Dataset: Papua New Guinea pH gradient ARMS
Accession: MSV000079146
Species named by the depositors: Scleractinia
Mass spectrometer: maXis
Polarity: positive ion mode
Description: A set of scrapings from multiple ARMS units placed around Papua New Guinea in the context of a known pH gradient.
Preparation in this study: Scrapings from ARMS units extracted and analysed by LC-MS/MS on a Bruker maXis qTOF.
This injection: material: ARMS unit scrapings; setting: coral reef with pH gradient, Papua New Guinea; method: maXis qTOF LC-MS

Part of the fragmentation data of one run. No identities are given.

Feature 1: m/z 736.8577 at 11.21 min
strong (>30%): 226.951 430.912 498.898
medium (5-30%): 702.866 362.927 566.893 294.943 499.919 634.868 158.962 567.892 500.895 449.906 608.874 158.930 694.836 326.899 667.537

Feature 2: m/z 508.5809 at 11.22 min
strong (>30%): 508.581
medium (5-30%): 226.950 304.969 276.934 96.086 307.006 107.966 129.991 243.288 337.081 491.294 191.027 266.145 200.951 218.049 256.258 162.939 230.057

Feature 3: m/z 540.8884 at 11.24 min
strong (>30%): 200.957 226.953
medium (5-30%): 135.003 129.992 282.160 539.345 538.259 485.184 130.996 250.179 267.978 377.087 484.395 158.972 504.315 243.945 226.252 498.935

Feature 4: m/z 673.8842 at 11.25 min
strong (>30%): 226.957 200.957 265.973 268.950 158.972
medium (5-30%): 198.962 430.922 294.949 364.954 411.213 430.999 336.938 401.939 404.950 334.935 227.949 592.843 159.973

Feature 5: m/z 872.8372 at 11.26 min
strong (>30%): 226.972 430.955 362.964 498.943 702.918 294.968
medium (5-30%): 566.923 571.168 770.917 446.474 630.467 336.951 587.618 597.906 870.874 634.938 838.922 574.225

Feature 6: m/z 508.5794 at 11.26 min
strong (>30%): 226.974 505.384 155.121 372.206 173.100 294.991 256.298 158.975 242.966 265.985 461.239 443.352 467.526 506.517 123.133 291.253 371.199 384.248

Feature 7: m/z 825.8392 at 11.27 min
strong (>30%): 226.972
medium (5-30%): 556.909 430.959 744.914 469.956 135.063 488.922 401.964 605.953 624.885 470.142 553.002 227.976 703.928 822.687 551.005 676.944 778.990

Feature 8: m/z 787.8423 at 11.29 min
strong (>30%): 226.986 362.981 470.006 447.975 242.970 265.996
medium (5-30%): 243.979 379.974 198.005 158.988 494.366 378.959 344.921 608.983 498.987 449.967 735.975 228.992

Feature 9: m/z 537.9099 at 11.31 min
strong (>30%): 200.970
medium (5-30%): 226.973 129.999 150.139 158.971 191.085 198.996 197.993 200.112 400.177 119.054 187.231 219.892 518.155 230.950 492.428 297.010 265.985

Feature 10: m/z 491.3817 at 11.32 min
strong (>30%): 200.969 218.931 298.946 376.193 489.438 140.968 217.153 435.162 471.336 150.952 172.061 226.972 158.977 270.338 488.879 251.145 489.395
medium (5-30%): 489.311

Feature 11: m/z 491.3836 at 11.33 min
strong (>30%): 491.380
medium (5-30%): 200.952
weak (<5%): 90.976 458.210 242.929 298.914 488.368 431.305 270.302 293.170 158.969 206.125 276.931 216.923 278.930 227.952 485.236 489.374

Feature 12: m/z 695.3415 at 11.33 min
strong (>30%): 491.378 492.380 226.948
medium (5-30%): 158.962 216.920 693.560 420.879 200.953 629.372 126.135 227.232 352.908 362.919 294.934 353.033 354.875 193.130 301.143

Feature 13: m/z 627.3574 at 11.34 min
strong (>30%): 491.377 226.950 492.379 216.922
medium (5-30%): 235.130 434.888 625.287 256.234 158.962 514.908 492.933 218.918 135.005 227.953 265.955 352.895 353.096 624.611

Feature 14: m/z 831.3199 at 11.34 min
strong (>30%): 226.950 627.350 491.377 628.349 829.718 430.907
medium (5-30%): 488.868 566.886 556.855 353.914 232.913 352.892 362.913 492.381 158.964 266.978 560.403 294.940

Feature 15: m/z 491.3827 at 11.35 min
strong (>30%): 491.380
medium (5-30%): 255.105 230.929 355.150 299.075 158.963 129.989 332.879 489.516 226.950 172.040 489.353 216.924 281.125 357.204 378.118 200.946 268.852

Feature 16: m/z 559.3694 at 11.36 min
strong (>30%): 491.381
medium (5-30%): 492.380 226.948 158.966 493.386 216.921 311.162 135.003 436.202 319.054 57.027 209.077 218.913 557.450 290.156 423.092 434.914 495.217

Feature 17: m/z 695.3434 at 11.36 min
strong (>30%): 491.382 492.388
medium (5-30%): 226.951 627.351 559.373 218.916 693.463 352.888 216.919 432.912 420.887 160.973 494.996 498.891 486.224 286.902 336.937 362.911

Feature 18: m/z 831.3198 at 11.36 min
strong (>30%): 226.949 627.357 491.390 430.913 492.381 294.934 628.367 488.861
medium (5-30%): 352.893 420.879 560.362 498.900 362.918 693.832 702.899 242.924 226.990 490.931

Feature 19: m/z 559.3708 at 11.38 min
strong (>30%): 491.382
medium (5-30%): 218.922 492.381 226.951 216.918 357.137 493.397 278.944 200.947 158.963 352.887 162.943 242.930 434.964 366.905 90.974 392.269 333.287

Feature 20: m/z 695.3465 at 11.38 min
strong (>30%): 226.952 491.378 200.953
medium (5-30%): 228.960 216.936 492.389 352.894 158.969 693.597 218.922 420.912 627.365 488.865 90.980 430.902 323.177 294.936 421.878

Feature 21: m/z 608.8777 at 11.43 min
strong (>30%): 200.954 226.952 129.989
medium (5-30%): 158.966 271.126 266.987 577.888 270.983 375.932 242.919 567.240 90.976 287.087 250.156 265.962 333.964 445.253 221.981

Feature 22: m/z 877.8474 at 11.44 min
strong (>30%): 226.947 472.896 469.909 362.923 540.897
medium (5-30%): 430.909 537.899 540.863 566.882 498.895 294.941 227.036 218.109 566.910 283.256 401.935 106.953 265.966

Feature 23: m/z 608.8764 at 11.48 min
strong (>30%): 336.927 265.965 200.950 404.915
medium (5-30%): 498.893 226.954 472.883 474.802 266.973 333.954 401.938 539.298 201.957 270.978 433.362 363.004 235.132 311.933

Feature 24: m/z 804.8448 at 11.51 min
strong (>30%): 226.952 362.928 430.910 566.895 498.896 634.870
medium (5-30%): 702.863 158.962 227.954 294.941 243.922 363.933 801.544 394.869 532.919 605.898 527.014 559.523

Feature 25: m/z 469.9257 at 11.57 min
strong (>30%): 129.988 158.965
medium (5-30%): 226.947 197.976 285.189 198.995 90.977 200.953 335.162 466.335 467.321 467.806 467.535 265.961 401.266 447.120
weak (<5%): 52.916

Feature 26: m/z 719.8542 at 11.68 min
strong (>30%): 226.988 242.966 243.981 430.983 378.978
medium (5-30%): 266.008 255.985 500.012 311.983 310.967 360.375 216.955 312.085 294.977 583.961 215.115 271.024 435.365

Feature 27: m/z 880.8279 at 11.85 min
strong (>30%): 217.113 226.959 605.908 430.929 362.942 472.918
medium (5-30%): 608.899 676.898 566.921 673.914 216.195 218.123 216.099 605.973 473.904 685.561 228.962 474.966

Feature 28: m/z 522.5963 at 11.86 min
strong (>30%): 158.972 226.960 274.183 129.990 206.907 339.154 200.961 228.962 230.939 298.929 259.066 381.209 375.931 135.002 520.597 519.321 366.937 236.136

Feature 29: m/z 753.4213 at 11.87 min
strong (>30%): 685.448 686.452
medium (5-30%): 226.956 687.448 709.386 498.893 469.935 158.965 362.934 711.412 106.953 328.216 216.924 294.947 265.975 472.917 227.959 329.248

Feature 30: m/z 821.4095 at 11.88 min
strong (>30%): 685.447 686.451 687.445
medium (5-30%): 686.549 336.923 362.934 688.444 226.951 158.968 158.109 161.103 162.123 453.175 685.689 197.975 239.964 294.938 430.925

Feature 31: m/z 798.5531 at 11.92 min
strong (>30%): 136.111
medium (5-30%): 226.953 137.114 362.923 430.907 685.437 498.918 363.923 158.962 121.087 265.961 421.873 459.008 472.910 540.903 477.278 90.977 390.941

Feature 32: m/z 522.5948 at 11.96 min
strong (>30%): 522.600
medium (5-30%): 226.953 270.317 200.954 129.989 230.926 336.325 491.225 150.084 336.912 339.922 349.038 158.965 251.132 317.170 269.950 405.346 202.955

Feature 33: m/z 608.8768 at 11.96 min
strong (>30%): 200.954 226.953
medium (5-30%): 336.931 362.931 158.964 378.898 430.916 605.423 159.972 201.953 242.926 492.942 265.970 405.017 480.529 349.164 549.363 289.009

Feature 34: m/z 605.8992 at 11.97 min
strong (>30%): 200.954 226.954 265.967 158.964
medium (5-30%): 336.936 129.988 375.937 243.950 197.985 267.963 310.991 436.927 203.253 270.297 567.213 361.246 216.922 503.885

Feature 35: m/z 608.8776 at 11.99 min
strong (>30%): 200.953 158.964 226.952 265.961
medium (5-30%): 270.977 336.930 583.879 242.921 430.911 239.958 362.930 378.928 135.000 243.935 311.935 379.922 191.095 324.082

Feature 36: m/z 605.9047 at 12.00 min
strong (>30%): 200.953 265.961 226.952 336.931
medium (5-30%): 362.925 277.185 293.181 345.144 292.915 158.967 221.228 243.938 298.920 572.871 235.121 366.922 401.140 198.974

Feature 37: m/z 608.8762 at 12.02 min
strong (>30%): 336.927 226.950 200.951 270.977 404.915
medium (5-30%): 472.902 401.938 430.897 266.985 337.928 250.207 406.987 135.009 265.960 353.202 362.929 539.183 382.301

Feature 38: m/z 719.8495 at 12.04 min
strong (>30%): 226.951 158.961 362.927
medium (5-30%): 430.916 401.935 175.955 242.927 352.918 311.920 378.906 294.966 227.958 381.872 665.986 379.914 432.012 459.937 498.884

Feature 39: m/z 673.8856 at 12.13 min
strong (>30%): 226.950 265.960 200.951 430.915 336.925 228.949
medium (5-30%): 671.580 294.941 401.941 232.923 158.963 404.917 216.919 336.954 515.892 164.143 333.937 362.967

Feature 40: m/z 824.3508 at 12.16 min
strong (>30%): 226.976 158.983
medium (5-30%): 430.959 265.991 362.958 352.934 401.978 812.922 486.981 294.969 545.501 193.109 130.001 603.242 764.886 746.948 331.231 492.403

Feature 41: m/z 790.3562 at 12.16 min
strong (>30%): 226.976 566.940 430.963 634.951
medium (5-30%): 362.971 515.942 242.948 583.010 746.948 339.068 498.966 393.331 404.969 448.945 294.975 447.949 470.983 676.914

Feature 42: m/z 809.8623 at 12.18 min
strong (>30%): 226.999 266.014 470.016 150.159
medium (5-30%): 159.001 404.996 363.002 337.002 135.134 136.033 200.992 199.022 134.120 334.017 432.006 498.995 309.233 92.881

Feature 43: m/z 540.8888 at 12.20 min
strong (>30%): 200.988 226.993
medium (5-30%): 130.006 266.012 310.982 106.971 338.973 243.973 506.959 182.124 242.967 184.920 362.996 202.994 229.967 202.003 131.016 137.086

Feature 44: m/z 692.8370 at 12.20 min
strong (>30%): 226.995 200.988 218.960 216.963
medium (5-30%): 352.969 430.986 362.997 336.991 366.980 225.922 226.823 472.987 271.028 353.036 488.951 285.161 158.994 435.973

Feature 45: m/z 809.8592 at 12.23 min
strong (>30%): 150.140 404.951 362.960 226.969 401.961 430.949 265.985 472.946 469.957 336.957
medium (5-30%): 540.928 378.936 498.939 301.251 715.925 649.972 403.009 266.997

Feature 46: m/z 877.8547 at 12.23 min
strong (>30%): 226.972 430.956 608.931 469.967 472.945 404.943 336.949 498.945
medium (5-30%): 537.963 634.936 609.940 540.942 337.977 855.666 473.049 333.973 438.898 271.009

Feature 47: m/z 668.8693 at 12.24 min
strong (>30%): 226.952 430.911 362.926 566.886 634.870
medium (5-30%): 158.966 363.931 499.001 258.939 276.120 498.897 568.871 364.928 488.964 566.957 294.939 174.959 502.871

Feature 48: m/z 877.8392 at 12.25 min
strong (>30%): 226.951 401.936 537.916 294.939 404.916 430.914 540.875
medium (5-30%): 158.962 469.927 770.861 478.207 195.059 405.931 432.909 493.245 336.930 566.871 226.991

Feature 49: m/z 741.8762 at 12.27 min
strong (>30%): 265.959 226.955 401.942
medium (5-30%): 430.911 268.965 336.925 701.433 498.905 362.937 566.908 165.088 651.861 404.918 333.952 365.906 268.942 350.960 446.923

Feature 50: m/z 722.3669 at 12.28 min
strong (>30%): 226.953 469.933 228.955 362.926 404.919
medium (5-30%): 430.914 378.909 379.914 158.962 242.926 265.965 448.888 381.918 174.943 719.510 353.189 406.951 449.911

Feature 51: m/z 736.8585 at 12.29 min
strong (>30%): 226.952 566.891 362.928 702.860 430.913
medium (5-30%): 634.874 498.906 158.966 432.915 294.940 540.671 423.271 436.205 499.888 364.940 704.916 603.539 200.954

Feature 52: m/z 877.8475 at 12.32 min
strong (>30%): 362.923 226.949 265.960 430.913 242.927 401.939 336.923 498.908 537.893 215.127 469.931 537.918 605.896 608.882
medium (5-30%): 472.909 566.887 582.861 158.974

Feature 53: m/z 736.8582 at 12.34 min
strong (>30%): 226.952 430.914 566.892 158.963
medium (5-30%): 498.900 634.891 294.937 702.873 431.910 243.242 362.926 728.836 451.204 184.075 268.972 503.878 469.926 353.063

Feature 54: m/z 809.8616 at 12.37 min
strong (>30%): 226.955 336.935 401.944 265.971 469.936
medium (5-30%): 430.923 362.937 150.134 227.972 404.919 443.297 472.923 158.969 403.092 641.195 673.879 273.192 296.999

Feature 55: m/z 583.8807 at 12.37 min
strong (>30%): 226.958 242.931 265.969
medium (5-30%): 158.966 128.955 175.957 333.962 232.939 289.112 268.972 243.952 198.955 200.957 218.926 580.361 106.952 583.885 356.903

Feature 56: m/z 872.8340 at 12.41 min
strong (>30%): 226.978 498.947
medium (5-30%): 566.945 770.935 566.975 634.947 430.963 838.932 702.941 294.975 672.710 227.987 265.992 872.829 703.943 770.985 599.918 298.072

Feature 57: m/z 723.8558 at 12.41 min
strong (>30%): 226.975 685.516 404.967 702.931
medium (5-30%): 540.955 686.506 362.973 469.985 130.001 430.970 363.219 295.966 265.991 378.942 432.968 686.225 200.980 598.236

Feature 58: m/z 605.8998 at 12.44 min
strong (>30%): 266.006 200.985 226.986
medium (5-30%): 130.010 158.988 597.980 242.972 378.223 363.006 332.967 602.418 150.155 201.992 264.975 371.192 543.592 238.001 561.525

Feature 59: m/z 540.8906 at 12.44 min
strong (>30%): 200.983 158.987 226.988 198.004
medium (5-30%): 135.028 130.008 107.985 133.007 201.014 267.007 106.968 307.988 121.073 305.286 267.039 285.224 243.983 255.160

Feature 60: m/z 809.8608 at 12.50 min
strong (>30%): 226.976 242.956 472.956
medium (5-30%): 404.964 265.990 719.990 362.972 430.962 642.232 648.872 336.961 408.277 401.976 431.022 301.002 150.141 567.005 302.060

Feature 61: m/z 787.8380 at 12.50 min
strong (>30%): 226.975 430.964 363.969 566.957 242.951
medium (5-30%): 362.966 243.964 336.966 447.954 472.958 265.991 404.966 294.973 382.170 307.979 649.993 392.989 401.969

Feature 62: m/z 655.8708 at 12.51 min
strong (>30%): 226.976 430.962
medium (5-30%): 265.992 608.954 271.016 158.981 498.959 432.962 403.078 362.966 469.975 401.984 404.958 227.983 653.941 130.002 200.973 470.988

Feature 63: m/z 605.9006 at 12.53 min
strong (>30%): 200.956 226.960 158.967 265.969 197.983
medium (5-30%): 235.133 571.396 362.951 129.994 281.149 329.242 249.152 447.914 525.415 242.926 387.333 209.949 244.945

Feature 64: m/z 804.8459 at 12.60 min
strong (>30%): 226.950 537.780 362.927
medium (5-30%): 430.914 702.859 498.895 634.874 158.963 413.273 566.891 227.956 295.945 770.857 703.876 446.223 401.937 423.163 605.891

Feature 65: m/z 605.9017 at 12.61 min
strong (>30%): 200.950 226.951 265.962 158.964 129.987
medium (5-30%): 227.958 145.896 298.907 430.903 242.926 243.944 132.986 330.948 277.159 264.929 333.880 257.119 216.919

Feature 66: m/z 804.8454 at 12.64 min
strong (>30%): 226.950 498.901 770.856 362.928 702.864 158.967 430.914
medium (5-30%): 431.911 566.883 634.874 699.209 301.132 200.951 801.684 336.913 379.914 561.129 567.891

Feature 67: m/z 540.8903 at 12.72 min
strong (>30%): 200.953 226.952 311.926
medium (5-30%): 272.302 129.987 132.988 135.009 294.933 336.929 380.214 443.271 136.003 507.283 537.599 203.059 473.281 201.952 263.126

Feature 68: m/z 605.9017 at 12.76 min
strong (>30%): 200.952 226.952 265.964
medium (5-30%): 158.964 199.965 243.944 197.986 175.963 294.932 439.156 159.963 119.087 300.910 263.122 302.985 362.926 267.983 336.917

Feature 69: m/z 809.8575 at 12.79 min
strong (>30%): 226.951 150.128 158.968 472.914
medium (5-30%): 401.934 566.891 430.915 265.964 200.953 333.953 336.923 404.917 540.893 650.833 266.972 363.006 311.936 537.921

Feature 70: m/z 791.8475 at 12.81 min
strong (>30%): 226.949 430.907 158.961
medium (5-30%): 608.868 362.928 469.915 336.929 629.047 216.927 369.067 432.917 741.882 447.908 226.990 449.904 566.880 605.894 401.223

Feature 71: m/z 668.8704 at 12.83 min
strong (>30%): 226.952 362.926 430.912
medium (5-30%): 566.893 363.921 294.933 498.903 567.004 333.368 227.967 500.912 279.158 431.909 393.296 446.367 465.008 515.897 574.855

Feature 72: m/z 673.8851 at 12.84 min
strong (>30%): 265.966 226.951 200.952 242.928 336.928 158.965 401.935 404.925 430.903
medium (5-30%): 152.103 447.884 150.129 422.873 269.128 332.957 566.885 329.241 446.880

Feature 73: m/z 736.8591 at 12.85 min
strong (>30%): 430.940 226.963 362.943
medium (5-30%): 498.927 702.907 634.903 566.923 158.972 432.938 294.953 228.969 601.085 129.988 703.881 568.930 227.970 290.177 361.001

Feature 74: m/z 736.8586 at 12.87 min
strong (>30%): 226.986 430.982 362.983 158.986
medium (5-30%): 634.974 702.969 498.974 566.968 379.968 294.980 90.987 567.979 719.961 472.977 328.938 266.186 198.007 381.133
